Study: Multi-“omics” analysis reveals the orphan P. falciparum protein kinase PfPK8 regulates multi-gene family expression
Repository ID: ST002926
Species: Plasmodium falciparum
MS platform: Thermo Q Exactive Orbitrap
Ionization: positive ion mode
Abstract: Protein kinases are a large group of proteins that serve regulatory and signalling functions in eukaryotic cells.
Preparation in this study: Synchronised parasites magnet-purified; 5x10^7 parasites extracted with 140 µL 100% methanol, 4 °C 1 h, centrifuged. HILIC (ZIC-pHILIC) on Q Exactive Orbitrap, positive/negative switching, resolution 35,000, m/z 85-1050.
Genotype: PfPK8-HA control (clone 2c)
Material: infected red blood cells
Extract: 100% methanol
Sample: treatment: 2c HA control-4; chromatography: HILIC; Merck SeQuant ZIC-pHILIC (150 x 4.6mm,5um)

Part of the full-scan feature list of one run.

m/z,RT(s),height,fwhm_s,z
231.170,905,3.5e5,398,-
200.201,905,3.0e5,5,-
184.142,905,2.8e5,3,-
169.086,905,2.8e5,8,-
766.112,905,2.3e5,7,-
245.150,905,2.0e5,12,-
308.064,907,6.0e5,11,-
453.054,907,2.2e5,11,-
277.731,907,2.1e5,7,-
314.158,907,2.0e5,5,-
396.114,907,1.4e5,12,-
767.112,907,1.9e5,9,-
443.189,907,1.8e5,10,-
279.003,907,1.8e5,9,-
97.029,907,1.6e5,6,-
378.071,908,7.4e5,13,1
532.120,908,4.4e5,13,-
421.156,908,4.1e5,9,-
566.139,908,3.6e5,6,-
661.163,908,3.5e5,10,-
461.188,908,3.3e5,11,-
386.113,908,3.0e5,11,-
411.056,908,3.0e5,10,-
173.056,908,1.6e5,8,-
709.068,908,1.6e5,7,-
231.059,909,4.2e5,11,-
616.176,909,4.0e5,33,-
133.050,909,3.9e5,10,-
719.205,909,3.2e5,8,-
779.119,909,2.3e5,10,-
684.094,909,1.7e5,9,-
539.114,909,1.6e5,6,-
372.269,909,1.4e5,55,-
363.151,910,7.3e5,9,1
442.185,910,5.7e5,14,-
265.114,910,5.6e5,11,-
112.050,910,4.6e5,12,-
116.034,910,4.0e5,13,-
87.055,910,3.2e5,14,-
315.095,910,2.5e5,9,-
264.040,910,2.0e5,12,-
760.584,910,1.9e5,8,-
186.136,910,1.8e5,7,-
452.359,910,1.7e5,13,-
813.683,910,1.6e5,11,-
509.092,910,1.6e5,7,-
249.063,910,1.2e5,10,-
361.183,911,1.1e6,12,1
481.108,911,7.9e5,12,1
579.145,911,6.6e5,12,1
137.046,911,3.3e5,10,-
360.060,911,3.3e5,8,-
427.231,911,2.7e5,22,-
261.156,911,1.8e5,7,-
386.166,911,1.6e5,9,-
235.172,911,1.5e5,4,-
816.702,911,1.5e5,10,-
697.099,911,1.4e5,10,-
122.586,912,9.4e5,18,-
245.562,912,6.3e5,13,2
412.796,912,3.8e5,53,-
837.161,912,2.1e5,8,-
617.179,912,2.0e5,21,-
134.058,912,2.0e5,11,-
511.096,913,6.6e5,14,1
253.079,913,3.3e5,15,-
407.140,913,1.5e5,7,-
385.132,913,1.5e5,5,-
527.070,913,1.5e5,6,-
133.071,914,4.1e5,12,-
262.103,914,2.7e5,14,-
441.343,914,2.1e5,6,-
156.066,914,1.6e5,10,-
518.256,914,1.2e5,6,-
297.069,914,1.2e5,10,-
205.082,915,5.8e5,12,-
171.017,915,2.8e5,9,-
104.077,915,2.7e5,5,-
329.244,915,1.3e5,32,-
452.118,915,1.3e5,7,-
300.985,915,1.1e5,15,-
155.043,916,1.1e6,16,-
359.156,916,6.0e5,11,1
278.098,916,2.7e5,12,-
348.758,916,2.4e5,4,-
592.212,916,2.3e5,11,-
112.051,916,2.1e5,8,-
523.154,916,1.9e5,10,-
204.134,916,1.4e5,11,-
236.124,916,1.2e5,8,-
598.417,916,1.1e5,18,-
507.181,917,5.3e5,13,1
371.036,917,3.2e5,11,-
668.264,917,1.8e5,6,-
147.113,917,1.6e5,14,-
157.074,918,1.7e5,30,-
339.753,918,1.5e5,5,-
246.145,918,1.3e5,11,-
248.053,919,1.5e5,7,-
246.133,919,1.5e5,11,-
246.182,919,1.4e5,12,-
348.071,919,1.3e5,12,-
231.027,920,2.2e5,13,-
100.112,920,2.0e5,10,-
136.589,920,1.8e5,9,-
105.068,920,1.7e5,8,-
123.088,920,1.4e5,4,-
114.091,920,1.4e5,47,-
123.040,920,1.4e5,16,-
284.172,921,1.2e5,15,-
272.172,922,5.3e5,15,-
266.147,922,3.1e5,12,-
146.165,922,2.9e5,11,-
316.161,922,2.3e5,18,-
156.064,922,2.3e5,9,-
330.073,922,2.1e5,13,-
253.008,922,2.1e5,12,-
245.186,922,1.8e5,84,-
473.235,922,1.7e5,12,-
307.212,922,1.6e5,5,-
358.208,922,1.5e5,10,-
222.029,922,1.5e5,8,-
178.059,922,1.5e5,9,-
474.185,922,1.4e5,8,-
405.197,922,1.2e5,10,-
315.158,923,3.6e5,10,-
248.149,923,1.3e5,105,-
439.143,923,1.3e5,7,-
205.068,923,1.3e5,5,-
104.078,924,7.9e5,7,-
104.059,924,2.5e5,5,-
351.251,924,1.2e5,24,-
415.230,925,4.7e5,9,1
340.717,925,2.1e5,18,-
265.180,925,1.6e5,502,-
104.082,925,1.5e5,8,-
526.874,925,1.3e5,9,-
340.327,925,1.2e5,9,-
234.077,925,1.1e5,8,-
104.061,926,3.0e5,9,-
270.069,926,2.8e5,7,-
235.092,927,6.4e5,17,-
342.143,927,2.2e5,7,-
333.177,927,2.0e5,11,-
142.948,927,1.1e5,4,-
243.059,927,1.1e5,6,-
184.091,928,2.0e5,13,-
156.091,928,1.5e5,8,-
345.141,928,1.5e5,9,-
270.118,928,1.1e5,7,-
461.198,928,1.1e5,10,-
292.114,929,6.8e5,9,1
306.059,929,2.3e5,8,-
231.061,929,1.5e5,7,-
195.122,929,1.5e5,96,-
190.107,929,1.3e5,44,-
218.943,930,1.8e5,12,-
378.212,930,1.1e5,22,-
186.136,930,1.1e5,4,-
174.016,931,3.7e5,9,-
414.882,931,3.0e5,15,-
256.927,931,2.5e5,7,-
100.112,931,2.4e5,10,-
120.966,931,2.0e5,15,-
221.077,932,9.4e5,13,1
146.980,932,3.5e5,294,-
336.894,932,2.3e5,16,-
394.104,932,1.6e5,10,-
714.152,932,1.1e5,23,-
417.161,932,1.1e5,9,-
438.842,933,3.6e5,10,-
491.892,933,3.3e5,8,-
340.805,933,1.7e5,17,-
453.411,933,1.5e5,19,-
416.860,934,1.0e6,11,1
437.133,934,3.6e5,12,-
476.200,934,2.7e5,18,-
341.054,934,2.7e5,15,-
194.118,934,1.8e5,129,-
363.187,935,2.5e5,15,-
360.140,935,2.5e5,20,-
198.149,935,2.2e5,340,-
336.099,935,2.2e5,15,-
235.173,935,1.9e5,33,2
636.948,935,1.7e5,8,-
433.887,935,1.4e5,12,-
262.104,936,3.1e5,13,-
300.203,936,2.7e5,15,-
172.170,936,2.6e5,253,-
294.938,936,2.3e5,10,-
260.149,936,2.2e5,101,-
392.915,936,2.1e5,7,-
235.689,936,1.8e5,7,-
409.941,936,1.7e5,6,-
507.918,936,1.5e5,8,-
348.757,936,1.4e5,8,-
417.049,936,1.4e5,11,-
226.144,936,1.2e5,40,-
490.892,936,1.1e5,7,-
588.868,936,1.1e5,5,-
177.623,936,1.1e5,15,2
422.035,937,2.2e5,13,-
334.259,937,1.6e5,6,-
351.251,937,1.3e5,12,-
204.123,937,1.1e5,23,-
514.837,938,2.5e5,10,-
521.902,938,1.8e5,9,-
116.011,939,7.5e5,10,-
152.055,939,7.4e5,6,-
204.027,939,2.5e5,11,-
424.114,939,2.1e5,10,-
340.192,939,1.3e5,18,-
389.254,939,1.2e5,21,-
459.902,941,5.2e5,8,-
100.112,941,2.0e5,8,-
465.078,941,1.8e5,8,-
106.042,941,1.5e5,10,-
460.091,942,7.4e5,7,1
88.039,942,2.1e5,14,-
502.945,943,3.0e5,10,-
337.981,943,1.4e5,7,-
601.111,943,1.3e5,8,-
362.156,944,3.0e5,14,-
142.038,944,1.9e5,16,-
243.027,944,1.2e5,8,-
475.204,945,4.8e5,14,-
815.699,945,2.4e5,38,-
240.003,945,2.3e5,12,-
402.056,945,1.7e5,19,-
410.122,945,1.6e5,12,-
119.090,945,1.3e5,21,-
289.161,945,1.1e5,8,-
309.129,946,6.0e5,13,-
545.986,946,1.7e5,15,-
478.999,946,1.7e5,11,-
815.972,946,1.5e5,8,-
285.050,946,1.5e5,12,-
913.946,946,1.3e5,7,-
216.179,946,1.1e5,17,-
340.315,947,2.9e5,9,2
453.276,947,1.9e5,21,-
156.063,947,1.5e5,7,-
258.181,947,1.5e5,66,-
212.074,947,1.4e5,6,-
255.134,947,1.2e5,9,-
542.221,948,3.8e5,13,1
663.059,948,2.4e5,9,-
100.112,948,2.3e5,4,-
248.161,948,2.0e5,12,-
706.103,948,1.6e5,8,-
717.994,948,1.5e5,11,-
804.079,948,1.4e5,7,-
956.989,948,1.3e5,8,-
565.083,949,5.7e5,9,1
309.094,949,3.4e5,51,-
522.041,949,3.3e5,10,-
620.017,949,2.7e5,11,-
381.022,949,2.4e5,12,-
761.036,949,2.4e5,8,-
859.013,949,2.1e5,8,-
422.978,949,1.5e5,11,-
159.076,949,1.2e5,10,-
176.103,949,3.7e5,12,-
353.114,949,1.6e5,14,-
302.565,949,1.5e5,36,-
423.118,949,1.2e5,11,-
837.952,949,1.2e5,12,-
142.017,950,1.6e5,13,-
179.982,950,1.4e5,19,-
340.727,950,1.2e5,11,-
641.997,950,1.2e5,9,-
305.027,951,5.6e5,14,-
171.101,951,5.1e5,19,2
336.140,951,3.7e5,12,-
122.096,951,2.5e5,238,-
446.046,951,2.3e5,11,-
230.139,951,1.9e5,145,-
489.160,951,1.6e5,10,-
220.004,951,1.4e5,12,-
310.087,951,1.4e5,21,-
239.128,951,1.2e5,12,-
739.974,951,1.1e5,9,-
341.193,952,4.2e5,18,1
362.131,952,2.5e5,11,-
500.977,952,1.3e5,14,-
164.008,953,5.8e5,19,-
335.075,953,2.5e5,11,-
261.985,953,1.6e5,15,-
379.936,953,1.2e5,19,-
403.005,953,1.2e5,11,-
299.970,954,1.6e5,12,-
156.065,954,1.5e5,15,-
462.349,954,1.3e5,13,2
288.129,955,3.3e5,12,-
849.100,955,2.2e5,8,-
424.193,955,1.5e5,18,-
334.125,955,1.3e5,13,-
253.092,955,1.2e5,12,-
195.065,955,1.2e5,11,-
398.215,955,1.2e5,15,-
129.055,955,1.2e5,16,-
730.061,956,1.7e5,10,-
349.766,957,1.2e5,16,-
708.081,958,5.6e5,12,1
340.204,958,2.1e5,10,-
115.075,958,1.2e5,79,-
816.702,958,1.1e5,30,-
176.961,959,3.1e5,32,-
432.067,959,2.6e5,11,-
237.016,959,2.2e5,9,-
90.055,959,2.0e5,43,-
261.037,959,1.4e5,10,-
567.063,959,1.1e5,10,-
405.009,960,8.2e5,14,1
205.082,960,6.0e5,11,-
665.041,960,5.4e5,11,1
273.037,960,4.9e5,13,-
474.183,960,4.6e5,19,1
183.086,960,4.2e5,221,-
589.045,960,3.9e5,10,1
502.986,960,3.3e5,15,-
151.097,960,3.2e5,188,-
313.029,960,2.9e5,11,-
291.047,960,2.6e5,13,-
219.005,960,2.2e5,11,-
167.034,960,2.2e5,51,-
340.315,960,1.9e5,9,-
120.966,960,1.6e5,12,-
229.155,960,1.5e5,50,-
308.075,960,1.4e5,10,-
196.133,960,1.3e5,11,-
484.116,960,1.2e5,14,-
243.027,960,1.2e5,14,-
687.021,960,1.2e5,10,-
329.004,960,1.1e5,11,-
120.065,960,1.1e5,36,-
390.198,961,7.3e5,13,-
360.150,961,1.5e5,11,-
417.138,962,1.3e5,12,-
508.003,963,2.5e5,28,-
605.018,963,1.2e5,10,-
319.161,964,4.5e5,11,-
391.201,964,1.3e5,15,-
319.113,965,3.4e5,12,-
1013.122,965,1.2e5,9,-
588.086,966,3.8e5,13,1
325.062,966,1.1e5,11,-
469.050,967,5.6e5,13,1
422.036,967,4.8e5,14,-
346.041,967,3.6e5,12,-
182.058,967,2.8e5,10,-
545.044,967,2.5e5,12,-
112.051,967,1.6e5,13,-
567.023,967,1.4e5,12,-
893.127,967,1.2e5,6,-
241.031,968,7.2e5,12,-
632.077,968,2.8e5,9,1
366.096,968,2.1e5,12,-
327.035,968,1.4e5,11,-
439.143,968,1.3e5,22,-
200.068,968,1.3e5,10,-
200.113,968,1.2e5,9,-
485.023,968,1.2e5,8,-
426.992,968,1.1e5,17,-
324.059,969,8.9e5,12,-
207.998,969,3.0e5,13,-
120.966,969,1.7e5,4,-
664.997,969,1.4e5,9,-
116.011,969,1.3e5,6,-
188.128,969,1.3e5,150,-
307.213,969,1.2e5,21,-
252.131,970,6.0e5,12,-
85.064,970,1.2e5,368,-
404.189,971,2.3e5,11,1
546.241,971,1.5e5,13,-
156.091,971,1.2e5,38,-
340.204,972,2.6e5,19,2
340.805,972,1.8e5,27,-
460.167,972,1.6e5,13,-
487.109,972,1.4e5,10,-
150.027,974,1.3e5,9,-
340.328,974,1.2e5,29,-
411.114,975,3.8e5,11,-
142.590,975,3.6e5,19,-
185.116,975,2.3e5,35,-
235.173,975,1.9e5,20,-
290.146,975,1.7e5,12,-
275.172,975,1.4e5,13,-
340.224,976,2.3e5,5,-
480.261,976,1.7e5,13,-
509.090,976,1.3e5,10,-
386.131,976,1.1e5,10,-
213.048,978,2.8e5,11,-
442.147,978,3.5e5,14,1
302.565,978,1.7e5,12,-
159.040,978,1.6e5,10,-
348.757,978,1.3e5,11,-
376.182,979,2.7e5,13,1
146.165,979,1.1e5,46,-
134.045,980,8.6e5,13,-
